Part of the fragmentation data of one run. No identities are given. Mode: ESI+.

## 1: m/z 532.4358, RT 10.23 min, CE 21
{"peak_mz": [134.0717, 142.1227, 242.1188, 291.0289, 338.0612], "intensity": [26, 100, 29, 26, 31]}

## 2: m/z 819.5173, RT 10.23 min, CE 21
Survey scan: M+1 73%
{"peak_mz": [156.1755, 160.0256, 177.4425, 188.3491, 256.7684], "intensity": [100, 78, 72, 75, 79]}

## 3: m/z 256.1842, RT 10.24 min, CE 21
{"peak_mz": [88.0756, 194.0093, 256.1840], "intensity": [1, 5, 100]}

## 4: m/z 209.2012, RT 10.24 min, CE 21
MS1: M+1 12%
{"peak_mz": [149.0232, 167.0338, 209.2009], "intensity": [5, 1, 100]}

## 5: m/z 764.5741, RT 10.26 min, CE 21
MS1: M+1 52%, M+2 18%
{"peak_mz": [102.1276, 764.5737], "intensity": [100, 38]}

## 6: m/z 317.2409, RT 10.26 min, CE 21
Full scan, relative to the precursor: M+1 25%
{"peak_mz": [77.9038, 85.9296, 96.8843, 102.1276, 154.8290, 308.3236], "intensity": [11, 11, 14, 100, 12, 12]}

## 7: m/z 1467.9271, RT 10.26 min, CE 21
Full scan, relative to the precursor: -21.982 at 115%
{"peak_mz": [152.9305, 167.0915, 198.9758, 200.1864, 312.9876, 541.4799, 782.0111, 875.4185, 876.4219, 1163.6865, 1213.6958, 1426.0222, 1438.2256, 1467.9242], "intensity": [2, 2, 2, 2, 2, 2, 2, 19, 2, 2, 3, 2, 2, 100]}

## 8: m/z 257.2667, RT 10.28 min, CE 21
{"peak_mz": [52.0672, 61.9873, 195.0122, 196.0053, 202.0655, 257.2669], "intensity": [1, 1, 2, 2, 1, 100]}

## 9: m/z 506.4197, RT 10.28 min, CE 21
{"peak_mz": [70.0708, 74.9332, 75.9481, 81.9343, 83.9422, 102.1279, 134.0307, 196.1768, 233.0033, 249.7952, 262.2834, 290.7318, 374.4401, 382.2870, 386.8944, 394.9235, 431.4796, 447.9159], "intensity": [90, 79, 66, 77, 88, 92, 75, 75, 72, 71, 87, 82, 83, 77, 88, 79, 100, 88]}

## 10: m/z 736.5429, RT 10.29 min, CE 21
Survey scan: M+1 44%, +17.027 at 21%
{"peak_mz": [99.0477, 102.1281, 193.1024, 203.0851, 257.0750, 523.5698, 551.3284, 556.6596, 571.1368, 607.3923, 663.4532, 736.5423], "intensity": [2, 3, 2, 12, 3, 3, 9, 2, 3, 11, 17, 100]}

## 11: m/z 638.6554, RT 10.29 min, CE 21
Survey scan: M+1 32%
{"peak_mz": [74.9022, 93.0094, 102.1277, 123.8351, 159.1459, 176.0210, 201.0671, 202.0658, 260.0069, 271.7202, 537.5374, 538.5941, 565.5663, 609.6538, 638.6536], "intensity": [6, 6, 100, 6, 5, 6, 5, 9, 6, 5, 10, 6, 8, 6, 18]}

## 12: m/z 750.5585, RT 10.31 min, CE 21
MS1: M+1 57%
{"peak_mz": [88.1120, 750.5583], "intensity": [100, 61]}

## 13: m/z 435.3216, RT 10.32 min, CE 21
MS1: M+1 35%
{"peak_mz": [57.7846, 58.5412, 97.8111, 113.7195, 132.8644, 159.7844, 200.4624, 217.8240, 224.5899, 435.3258], "intensity": [20, 24, 22, 23, 22, 23, 24, 23, 23, 100]}

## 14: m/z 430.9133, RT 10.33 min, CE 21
{"peak_mz": [52.0764, 60.0809, 64.9775, 77.0754, 102.9389, 158.9641, 203.0851, 250.1866, 430.9156], "intensity": [3, 9, 12, 3, 3, 100, 22, 3, 16]}

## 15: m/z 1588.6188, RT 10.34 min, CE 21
{"peak_mz": [202.8912, 294.2688, 338.8886, 463.9576, 614.2711, 639.9281, 831.1241, 1098.3002, 1113.8306, 1573.5485], "intensity": [70, 73, 76, 87, 71, 87, 77, 80, 100, 82]}

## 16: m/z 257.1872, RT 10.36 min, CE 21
{"peak_mz": [183.1029, 195.0128, 203.0850, 257.1875], "intensity": [1, 3, 5, 100]}

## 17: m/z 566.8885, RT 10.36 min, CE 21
{"peak_mz": [158.9641, 162.9802, 277.1519, 281.2949, 282.2806, 283.2827, 299.3066, 300.3096, 310.3101, 310.3307, 311.3140, 327.3360, 328.3404], "intensity": [86, 30, 30, 43, 69, 100, 61, 95, 68, 62, 78, 29, 69]}

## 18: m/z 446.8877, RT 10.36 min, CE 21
{"peak_mz": [50.9914, 51.0627, 56.0770, 67.0421, 147.1510, 174.9381, 203.0855, 213.9552, 238.1961, 246.7706, 250.0062, 262.1765, 264.8077, 334.9887, 343.3060, 354.4382, 441.1056], "intensity": [17, 17, 18, 17, 17, 37, 100, 16, 18, 18, 15, 18, 21, 21, 19, 17, 20]}

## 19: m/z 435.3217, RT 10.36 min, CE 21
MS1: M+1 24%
{"peak_mz": [61.9389, 93.9418, 103.9266, 128.0056, 130.9390, 164.9210, 241.8623, 264.3248], "intensity": [72, 77, 80, 82, 88, 100, 77, 71]}

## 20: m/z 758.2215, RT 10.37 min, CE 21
{"peak_mz": [102.1276, 149.0450, 184.0734, 197.1352, 225.0431, 239.0952, 281.0508, 299.0618, 317.2486, 341.0188, 355.0701, 359.0287, 415.0365, 429.0890, 503.1060, 611.4720, 620.6619, 758.2221], "intensity": [3, 10, 19, 3, 7, 6, 13, 23, 3, 10, 13, 13, 12, 14, 13, 3, 3, 100]}

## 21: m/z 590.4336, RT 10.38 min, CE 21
{"peak_mz": [102.1278, 177.1393, 200.8942, 295.3612, 301.2036, 590.4249], "intensity": [100, 19, 19, 20, 24, 24]}

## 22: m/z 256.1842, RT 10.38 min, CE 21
{"peak_mz": [125.1072, 194.0093, 256.1841], "intensity": [1, 5, 100]}

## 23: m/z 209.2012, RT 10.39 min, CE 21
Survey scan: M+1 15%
{"peak_mz": [149.0233, 167.0336, 209.2010], "intensity": [4, 1, 100]}

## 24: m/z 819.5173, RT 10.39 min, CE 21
{"peak_mz": [156.1380, 156.1749, 194.0937, 387.8937, 603.4628, 624.8688, 634.5803, 650.3531, 815.8000], "intensity": [98, 100, 58, 68, 69, 65, 84, 58, 59]}

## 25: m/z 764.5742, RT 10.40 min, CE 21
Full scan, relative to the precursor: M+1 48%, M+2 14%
{"peak_mz": [102.1277, 764.5740], "intensity": [100, 38]}

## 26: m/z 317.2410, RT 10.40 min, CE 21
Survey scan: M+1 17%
{"peak_mz": [102.1276, 109.9120, 142.9297, 144.8786, 214.0138, 274.8734], "intensity": [100, 13, 13, 12, 12, 12]}

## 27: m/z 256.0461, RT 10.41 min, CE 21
{"peak_mz": [88.0757, 125.1073, 194.0092, 256.0459], "intensity": [8, 8, 54, 100]}

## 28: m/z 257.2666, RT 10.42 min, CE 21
{"peak_mz": [50.0068, 147.8513, 183.7771, 194.0095, 195.0128, 196.0056, 243.7361, 257.2668], "intensity": [1, 1, 1, 1, 2, 1, 1, 100]}

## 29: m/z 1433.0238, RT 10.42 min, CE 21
{"peak_mz": [170.9046, 223.8442, 325.8187, 337.7209, 351.2528, 393.0643, 561.4873, 575.5040, 589.5186, 597.4646, 791.6315, 842.4250, 938.5787, 1394.0870], "intensity": [30, 27, 31, 30, 35, 28, 32, 100, 84, 27, 27, 27, 30, 39]}

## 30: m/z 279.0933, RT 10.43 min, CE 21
{"peak_mz": [57.0699, 71.0855, 149.0232, 167.0338, 203.0853, 279.0932], "intensity": [5, 8, 100, 41, 3, 16]}

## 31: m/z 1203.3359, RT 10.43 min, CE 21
{"peak_mz": [149.0447, 203.0854, 221.0845, 225.0429, 239.0950, 281.0514, 299.0615, 300.0624, 341.0186, 355.0700, 356.0704, 357.0673, 359.0281, 361.0270, 415.0349, 429.0886, 430.0888, 431.0872], "intensity": [47, 24, 77, 39, 44, 43, 84, 19, 29, 100, 51, 30, 48, 19, 32, 54, 22, 19]}

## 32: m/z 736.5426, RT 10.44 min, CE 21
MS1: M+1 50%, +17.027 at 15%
{"peak_mz": [85.8656, 90.0859, 127.0263, 492.4013, 495.2644, 551.3292, 607.3907, 662.0876, 663.4506, 664.4553, 736.5421], "intensity": [3, 2, 3, 3, 4, 10, 12, 3, 13, 3, 100]}

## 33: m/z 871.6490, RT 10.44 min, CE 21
{"peak_mz": [184.0735, 209.2013, 257.8845, 465.9058, 631.8975, 792.2365], "intensity": [45, 100, 10, 10, 11, 10]}

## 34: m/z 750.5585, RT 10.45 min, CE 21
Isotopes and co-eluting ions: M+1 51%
{"peak_mz": [88.1120, 750.5582], "intensity": [100, 62]}

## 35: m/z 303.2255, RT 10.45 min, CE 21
{"peak_mz": [102.1278, 150.0726, 153.0131], "intensity": [100, 12, 9]}

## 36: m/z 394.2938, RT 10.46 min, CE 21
{"peak_mz": [150.0260, 151.0280, 185.0019, 209.1164, 232.9984, 276.8761, 293.0024, 323.8134], "intensity": [69, 100, 67, 71, 71, 69, 70, 64]}

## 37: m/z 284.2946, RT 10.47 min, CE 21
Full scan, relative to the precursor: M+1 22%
{"peak_mz": [80.9478, 284.2945], "intensity": [1, 100]}

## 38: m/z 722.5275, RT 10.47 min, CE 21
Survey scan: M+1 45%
{"peak_mz": [146.0583, 262.1207, 495.2656, 551.3279, 607.3904, 663.4527, 722.5269], "intensity": [2, 2, 9, 23, 34, 34, 100]}

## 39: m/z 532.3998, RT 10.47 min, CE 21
{"peak_mz": [59.8955, 142.1228, 269.0233, 276.0322], "intensity": [30, 100, 38, 39]}

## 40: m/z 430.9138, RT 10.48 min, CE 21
{"peak_mz": [60.0809, 64.9774, 86.9779, 88.0220, 98.1326, 158.9640, 224.0490, 235.8431, 340.4089, 391.9117, 430.9135], "intensity": [10, 6, 4, 3, 3, 100, 4, 4, 4, 4, 15]}

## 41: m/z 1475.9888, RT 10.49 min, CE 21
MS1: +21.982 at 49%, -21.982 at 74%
{"peak_mz": [180.1942, 202.0868, 256.9586, 274.9690, 278.9414, 323.6935, 372.1448, 575.5040, 599.5052, 601.5195, 603.5371, 612.4822, 627.5342, 742.9601, 849.4662, 875.4831, 901.4949, 1475.9882], "intensity": [3, 4, 4, 20, 3, 3, 3, 18, 4, 6, 4, 3, 14, 3, 10, 6, 4, 100]}

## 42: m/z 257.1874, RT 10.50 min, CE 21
{"peak_mz": [59.9151, 195.0127, 196.0052, 257.1876], "intensity": [1, 4, 2, 100]}

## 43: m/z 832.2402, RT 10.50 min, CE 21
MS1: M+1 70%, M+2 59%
{"peak_mz": [100.0528, 149.0445, 158.9638, 161.8033, 184.0738, 197.9130, 221.0841, 239.0951, 281.0509, 283.8324, 287.0595, 299.0616, 355.0695, 359.0284, 397.2911, 415.0393, 518.0558, 832.2391], "intensity": [8, 8, 8, 8, 28, 8, 9, 9, 9, 7, 7, 19, 59, 9, 8, 11, 9, 100]}

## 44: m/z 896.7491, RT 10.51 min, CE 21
{"peak_mz": [102.1276, 133.9951, 145.0686, 167.0372, 183.9393, 184.0725, 194.8389, 207.9986, 213.9799, 389.4496, 450.0552, 480.5236, 600.7568, 896.7482], "intensity": [100, 10, 10, 11, 11, 21, 13, 15, 12, 12, 10, 10, 12, 49]}

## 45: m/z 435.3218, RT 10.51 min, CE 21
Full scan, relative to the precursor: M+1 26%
{"peak_mz": [85.9946, 196.0807, 383.1829, 435.3263], "intensity": [29, 31, 28, 100]}

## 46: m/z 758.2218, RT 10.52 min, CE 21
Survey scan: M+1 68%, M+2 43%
{"peak_mz": [117.8736, 149.0449, 184.0730, 189.8748, 221.0851, 223.9310, 225.0430, 239.0949, 281.0511, 299.0615, 341.0178, 344.9773, 355.0695, 359.0287, 415.0358, 429.0878, 503.1071, 758.2211], "intensity": [3, 7, 15, 3, 8, 3, 4, 3, 15, 28, 7, 3, 11, 13, 11, 11, 11, 100]}

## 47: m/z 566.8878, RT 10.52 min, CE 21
{"peak_mz": [74.0357, 76.0982, 99.8818, 158.9640, 232.1702, 282.2793, 282.2981, 283.2832, 299.3051, 300.3097, 304.1615, 310.3099, 310.3301, 311.3145, 327.3366, 328.3409, 351.9263, 400.9533], "intensity": [34, 31, 32, 89, 30, 79, 36, 78, 48, 74, 30, 100, 43, 80, 78, 50, 36, 34]}

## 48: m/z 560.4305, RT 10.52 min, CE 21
{"peak_mz": [85.0466, 112.0838, 158.9644, 170.1542, 198.1589, 302.2549, 360.2741, 549.3098], "intensity": [32, 42, 100, 38, 35, 40, 37, 39]}

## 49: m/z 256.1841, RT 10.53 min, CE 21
{"peak_mz": [88.0757, 125.1072, 194.0092, 256.1841], "intensity": [1, 1, 7, 100]}

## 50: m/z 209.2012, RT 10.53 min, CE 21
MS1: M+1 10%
{"peak_mz": [149.0233, 209.2011], "intensity": [4, 100]}

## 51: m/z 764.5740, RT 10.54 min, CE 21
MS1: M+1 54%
{"peak_mz": [102.1276, 764.5739], "intensity": [100, 38]}

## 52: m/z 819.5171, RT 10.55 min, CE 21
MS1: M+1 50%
{"peak_mz": [125.0997, 143.9206, 156.1748, 521.3583, 527.4791, 554.5845, 670.5073], "intensity": [83, 72, 100, 75, 75, 75, 80]}

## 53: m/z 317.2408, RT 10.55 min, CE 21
{"peak_mz": [81.8934, 93.0350, 102.1277, 234.9330, 270.0854], "intensity": [11, 11, 100, 11, 10]}

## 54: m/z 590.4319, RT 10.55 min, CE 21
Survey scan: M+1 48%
{"peak_mz": [102.1277, 105.0684, 196.1370, 200.9061, 202.0655, 443.0371, 590.4307], "intensity": [100, 23, 21, 20, 35, 21, 41]}

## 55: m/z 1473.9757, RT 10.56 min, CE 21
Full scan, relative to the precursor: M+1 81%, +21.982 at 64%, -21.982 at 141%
{"peak_mz": [198.9743, 229.2549, 274.9685, 278.9409, 296.9506, 575.5024, 603.5322, 657.5446, 717.4437, 853.4352, 854.4313, 871.4462, 881.4663, 899.4786, 979.3951, 1002.2743, 1262.1005, 1473.9733], "intensity": [3, 1, 2, 10, 7, 8, 7, 1, 1, 6, 1, 12, 8, 16, 1, 1, 1, 100]}

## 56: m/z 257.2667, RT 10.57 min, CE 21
{"peak_mz": [102.0915, 124.0773, 195.0128, 196.0049, 257.2668], "intensity": [1, 1, 2, 1, 100]}

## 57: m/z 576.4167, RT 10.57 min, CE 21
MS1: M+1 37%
{"peak_mz": [60.8867, 88.1122, 102.1278, 499.3948, 576.4206], "intensity": [16, 100, 64, 14, 31]}

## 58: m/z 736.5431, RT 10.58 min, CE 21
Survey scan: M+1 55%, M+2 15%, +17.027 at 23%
{"peak_mz": [80.8887, 125.0872, 202.0658, 209.7668, 282.0358, 551.3275, 607.3917, 663.4537, 736.5424], "intensity": [2, 3, 5, 3, 3, 9, 14, 17, 100]}

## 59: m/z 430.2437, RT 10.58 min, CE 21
{"peak_mz": [54.0719, 60.0808, 64.9775, 79.8723, 122.9106, 158.9640, 276.1498, 329.9624, 430.2427], "intensity": [5, 11, 6, 6, 5, 100, 5, 5, 90]}

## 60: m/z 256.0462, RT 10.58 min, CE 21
{"peak_mz": [88.0757, 125.1072, 194.0092, 256.0460], "intensity": [7, 7, 57, 100]}

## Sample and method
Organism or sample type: Homo sapiens; human cytomegalovirus
Acquired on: Thermo Orbitrap Exploris 240
Study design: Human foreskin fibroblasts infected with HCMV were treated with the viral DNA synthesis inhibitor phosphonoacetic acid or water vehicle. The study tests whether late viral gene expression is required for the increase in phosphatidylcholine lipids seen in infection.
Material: cultured primary fibroblast cells
Time: 72 hours post infection
Strain: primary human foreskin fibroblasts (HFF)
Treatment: HCMV infection with vehicle (water)
Method: positive mode, reversed phase C18
Title: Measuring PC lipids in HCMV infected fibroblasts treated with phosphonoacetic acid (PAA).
